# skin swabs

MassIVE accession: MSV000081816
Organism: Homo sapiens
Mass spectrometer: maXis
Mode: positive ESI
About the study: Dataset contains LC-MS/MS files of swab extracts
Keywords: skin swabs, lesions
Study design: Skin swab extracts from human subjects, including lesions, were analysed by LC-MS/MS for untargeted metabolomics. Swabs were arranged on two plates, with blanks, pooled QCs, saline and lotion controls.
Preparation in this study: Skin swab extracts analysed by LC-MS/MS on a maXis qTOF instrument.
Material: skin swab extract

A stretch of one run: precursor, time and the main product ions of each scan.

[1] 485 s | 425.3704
[425.376 = 100% | 423.312 = 52% | 231.171 = 32% | 219.170 = 19% | 189.161 = 17% | 95.083 = 16% | 407.365 = 14% | 271.203 = 13% | 161.132 = 12% | 163.111 = 11% | 245.190 = 11% | 187.144 = 11% | 219.213 = 10% | 206.157 = 8% | 275.249 = 7% | 163.147 = 7% | 207.201 = 7% | 131.075 = 7% | 189.138 = 7% | 205.157 = 7% | 207.173 = 7% | 199.150 = 7%]

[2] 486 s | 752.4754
[749.538 = 100% | 125.079 = 54% | 681.342 = 50% | 188.151 = 49% | 223.167 = 49% | 87.041 = 48% | 144.107 = 48% | 111.113 = 47% | 232.130 = 46% | 417.295 = 42% | 455.336 = 42% | 341.348 = 41% | 89.055 = 40% | 501.339 = 40% | 227.236 = 38% | 349.264 = 37% | 121.036 = 36% | 133.084 = 36% | 648.928 = 35% | 657.500 = 35% | 179.115 = 34% | 745.854 = 34%]

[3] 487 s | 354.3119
[354.317 = 100% | 331.301 = 58% | 313.293 = 13% | 332.307 = 11% | 113.077 = 10% | 99.063 = 7% | 295.280 = 6% | 97.099 = 4% | 77.004 = 4% | 129.071 = 4% | 89.036 = 3% | 348.324 = 3% | 101.037 = 3% | 127.093 = 3% | 328.290 = 3% | 111.064 = 3% | 349.320 = 3% | 333.306 = 3% | 283.242 = 2% | 315.329 = 2% | 147.083 = 2% | 352.359 = 2%]

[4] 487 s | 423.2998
[423.304 = 100% | 395.365 = 16% | 317.802 = 11% | 193.191 = 10% | 170.989 = 10% | 396.341 = 9% | 217.197 = 8% | 245.186 = 8% | 204.151 = 7% | 228.118 = 7% | 231.176 = 7%]

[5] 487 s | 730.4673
[730.476 = 100% | 728.495 = 21% | 727.995 = 9% | 423.316 = 9% | 183.173 = 8% | 89.058 = 7% | 161.115 = 6% | 728.586 = 6% | 641.439 = 5% | 728.549 = 5% | 233.181 = 5% | 205.142 = 5% | 719.884 = 5% | 266.163 = 5% | 664.937 = 5% | 260.158 = 4% | 664.420 = 4% | 477.321 = 4% | 659.595 = 4% | 711.602 = 4% | 145.081 = 4% | 303.137 = 4%]

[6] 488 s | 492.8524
[173.152 = 100% | 270.310 = 72% | 81.030 = 71% | 472.255 = 68% | 127.074 = 67% | 228.106 = 67% | 337.229 = 67% | 475.362 = 64% | 99.080 = 63% | 133.092 = 63% | 290.187 = 59% | 277.035 = 58% | 278.826 = 55% | 115.074 = 54% | 484.350 = 52% | 167.990 = 51% | 242.278 = 49% | 491.049 = 49% | 330.216 = 45% | 339.977 = 45% | 377.150 = 45% | 128.130 = 43%]

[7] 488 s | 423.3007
[423.305 = 100% | 147.108 = 14% | 133.082 = 14% | 332.187 = 13% | 137.139 = 11% | 95.096 = 11% | 249.789 = 11% | 112.998 = 11% | 385.281 = 10% | 388.921 = 10% | 389.184 = 10% | 173.129 = 9% | 219.156 = 9% | 374.831 = 8% | 300.816 = 8% | 153.060 = 7% | 383.382 = 7% | 343.772 = 6% | 292.078 = 6% | 407.364 = 5% | 80.942 = 4%]

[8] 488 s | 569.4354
[261.220 = 100% | 569.442 = 54% | 319.259 = 45% | 127.148 = 27% | 320.264 = 22% | 133.064 = 18% | 135.076 = 15% | 309.200 = 15% | 233.185 = 14% | 251.159 = 13% | 193.123 = 13% | 552.378 = 13% | 262.218 = 12% | 527.279 = 12% | 163.109 = 11% | 127.168 = 11% | 102.058 = 10% | 503.124 = 10% | 143.106 = 10% | 483.338 = 10% | 363.116 = 10% | 165.114 = 9%]

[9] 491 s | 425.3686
[359.200 = 100% | 360.215 = 94% | 109.104 = 93% | 205.161 = 76% | 255.092 = 74% | 273.122 = 71% | 343.194 = 70% | 121.099 = 67% | 269.221 = 65% | 83.082 = 64% | 175.133 = 64% | 195.192 = 63% | 225.949 = 63% | 161.128 = 61% | 271.204 = 61% | 402.989 = 60% | 189.004 = 59% | 198.860 = 57% | 237.144 = 57% | 271.091 = 56% | 423.262 = 56% | 219.226 = 55%]

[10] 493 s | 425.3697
[423.241 = 100% | 205.197 = 80% | 153.127 = 70% | 205.158 = 67% | 163.147 = 63% | 149.133 = 61% | 201.173 = 61% | 221.193 = 60% | 219.210 = 57% | 359.212 = 57% | 400.236 = 56% | 257.191 = 55% | 190.013 = 54% | 402.230 = 54% | 177.167 = 52% | 256.305 = 52% | 206.167 = 51% | 231.209 = 50% | 97.100 = 49% | 109.101 = 48% | 341.319 = 48% | 347.316 = 48%]

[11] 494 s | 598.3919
[598.397 = 100% | 133.084 = 11% | 89.057 = 8% | 221.144 = 7% | 177.112 = 6% | 243.150 = 5% | 596.421 = 4% | 595.917 = 3% | 587.409 = 3% | 111.115 = 3% | 199.124 = 2% | 587.904 = 2% | 415.267 = 2% | 148.067 = 2% | 158.087 = 2% | 285.039 = 2% | 595.405 = 2% | 371.269 = 2% | 355.051 = 2% | 341.318 = 2% | 385.364 = 2% | 265.180 = 2%]

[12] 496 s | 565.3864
[133.085 = 100% | 177.109 = 55% | 282.278 = 51% | 487.340 = 45% | 126.135 = 43% | 377.210 = 43% | 270.725 = 42% | 89.058 = 40% | 530.377 = 37% | 286.973 = 35% | 158.959 = 35% | 117.087 = 34% | 314.239 = 34% | 427.304 = 33% | 551.351 = 33% | 332.301 = 32% | 141.159 = 31% | 415.272 = 30% | 257.247 = 29% | 437.878 = 28% | 562.392 = 28% | 299.304 = 28%]
